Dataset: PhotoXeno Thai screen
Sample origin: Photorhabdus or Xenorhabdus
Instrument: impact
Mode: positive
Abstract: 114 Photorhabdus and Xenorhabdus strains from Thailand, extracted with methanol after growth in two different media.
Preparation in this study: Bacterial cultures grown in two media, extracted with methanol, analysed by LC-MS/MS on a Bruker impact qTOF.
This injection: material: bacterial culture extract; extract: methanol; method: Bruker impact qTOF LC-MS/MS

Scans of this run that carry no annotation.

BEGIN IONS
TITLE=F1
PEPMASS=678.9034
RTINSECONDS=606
133.0853 999
177.1122 566
124.0799 512
102.0664 443
146.0929 352
117.0905 230
155.0988 199
221.1382 168
168.1068 158
166.0901 142
370.2344 131
678.9075 130
188.1028 113
144.0763 109
253.1548 103
199.1258 102
99.0786 84
131.0693 83
243.1518 80
265.1647 79
210.1159 73
232.1300 70
115.0749 68
175.1324 63
271.1649 62
190.1197 61
175.0966 59
371.2360 58
END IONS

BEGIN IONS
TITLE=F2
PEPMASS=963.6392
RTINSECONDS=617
608.3774 999
609.3803 382
133.0854 103
610.3835 67
177.1121 42
END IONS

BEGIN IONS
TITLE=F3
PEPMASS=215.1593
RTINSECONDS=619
191.0871 999
98.0587 747
192.0930 544
142.0532 369
108.0162 243
190.0760 230
140.0374 207
99.0601 198
165.0675 198
154.0735 180
155.0786 180
170.0492 158
95.0875 149
126.9656 149
159.0791 144
130.0648 140
208.0914 140
139.0058 122
194.1172 122
145.0880 117
185.1356 117
202.0782 117
207.0372 117
123.0088 112
127.0869 112
176.1290 112
118.0294 108
162.0921 108
END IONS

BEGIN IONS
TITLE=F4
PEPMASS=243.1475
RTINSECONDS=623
120.0791 999
154.0721 551
148.9595 420
102.9284 317
121.0846 317
103.0532 282
98.0579 276
220.0863 262
176.0182 255
112.9933 241
164.9708 241
110.0753 234
152.8949 227
165.0682 227
107.0060 220
153.0605 220
172.1003 220
231.1010 214
240.1050 214
161.9505 207
130.1571 200
149.0131 200
124.0647 193
126.9714 193
152.9542 193
175.0322 193
192.0887 186
214.1480 186
END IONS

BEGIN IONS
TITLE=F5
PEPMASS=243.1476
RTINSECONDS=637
120.0801 999
154.0733 468
103.0528 461
98.0593 340
142.0339 269
116.0672 230
139.9856 224
130.9990 218
134.9850 192
168.9180 179
150.9545 173
155.0034 173
156.0300 166
153.0672 154
95.0839 147
101.9890 147
165.0689 147
200.1256 147
105.0719 141
112.9627 141
141.9583 141
189.0600 141
107.0668 135
137.1058 135
183.1169 135
191.1298 135
209.0991 135
183.1602 128
END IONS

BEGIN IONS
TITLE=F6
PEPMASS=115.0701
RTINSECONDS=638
113.1096 999
END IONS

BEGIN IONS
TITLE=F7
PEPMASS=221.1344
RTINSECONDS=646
191.0850 999
192.0925 222
190.0759 107
105.0451 85
201.0676 85
120.9372 80
124.0242 76
104.9077 69
162.9497 69
189.0815 67
203.0213 60
121.0689 56
126.9648 56
152.9878 56
96.9378 53
178.1238 53
112.9763 51
134.0985 51
219.0819 51
97.9354 49
104.9997 49
166.9435 49
116.0573 47
120.0003 47
152.1022 47
186.1418 47
97.0991 45
128.9436 45
END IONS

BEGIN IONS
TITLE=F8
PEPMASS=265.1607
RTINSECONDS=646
191.0851 999
192.0954 295
150.9482 280
221.0894 241
167.0027 226
155.0161 217
140.9984 212
220.0879 212
224.9556 197
126.9798 192
202.0767 192
155.0615 187
110.0326 167
188.0590 162
163.9534 143
259.0412 138
168.9458 128
131.0030 123
149.0625 123
162.0269 123
197.9514 123
222.1213 123
142.0167 118
152.9966 118
176.0521 118
134.9771 113
140.0054 113
177.1105 113
END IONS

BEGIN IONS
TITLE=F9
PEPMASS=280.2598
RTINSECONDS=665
220.0883 999
192.0930 942
191.0852 519
203.0853 358
221.0916 192
205.1023 188
202.0774 151
193.0994 133
115.0539 125
219.0799 118
204.0923 107
105.0319 84
190.0770 65
142.0406 61
235.1107 61
231.0784 40
END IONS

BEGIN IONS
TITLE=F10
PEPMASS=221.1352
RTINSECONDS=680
191.0849 999
189.0699 323
169.9425 196
203.0888 165
118.9255 161
190.0755 158
141.0280 150
166.0548 131
162.9477 123
192.0902 123
141.9312 119
126.9770 108
113.0575 104
127.9818 104
164.9922 100
190.0913 100
204.0941 96
95.9765 92
178.0765 88
112.9910 81
117.0656 81
110.9721 77
169.0174 77
198.1154 77
208.0305 77
134.9621 73
171.9793 73
110.0500 69
END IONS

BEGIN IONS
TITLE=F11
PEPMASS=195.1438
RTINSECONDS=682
98.0586 999
124.1118 630
153.0680 565
150.0914 476
107.0485 404
135.0429 392
192.1204 369
154.0742 297
164.1065 274
148.1120 190
120.0785 178
142.1416 166
109.0742 155
125.1069 149
195.1437 143
100.0754 137
137.0833 137
193.1337 137
175.1228 131
108.0850 125
136.0923 125
165.1046 125
134.0971 119
139.0076 119
150.1093 119
99.0629 113
102.9287 113
110.0578 113
END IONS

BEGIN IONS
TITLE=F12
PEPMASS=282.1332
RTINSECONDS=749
252.1261 999
222.1151 697
207.0916 313
214.1001 301
215.1079 273
229.1232 242
231.1209 232
223.1215 212
243.1191 171
192.0927 113
220.0899 112
200.0843 109
208.0992 77
201.0918 75
216.1137 72
191.0852 67
253.1286 64
241.1239 61
199.0776 58
206.0861 55
193.0773 52
194.0843 51
221.1075 49
209.1073 49
213.0927 47
202.0995 46
234.1132 45
END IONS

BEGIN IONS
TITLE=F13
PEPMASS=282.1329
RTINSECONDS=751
252.1260 999
222.1153 618
215.1071 261
229.1232 247
231.1210 219
207.0911 217
214.0989 204
220.0882 169
243.1210 129
192.0930 118
208.0988 110
223.1209 80
253.1287 77
200.0842 77
206.0848 76
194.0861 66
191.0849 65
221.1068 63
209.1059 59
201.0912 57
216.1138 56
241.1216 50
193.0813 49
195.0896 45
213.0911 41
END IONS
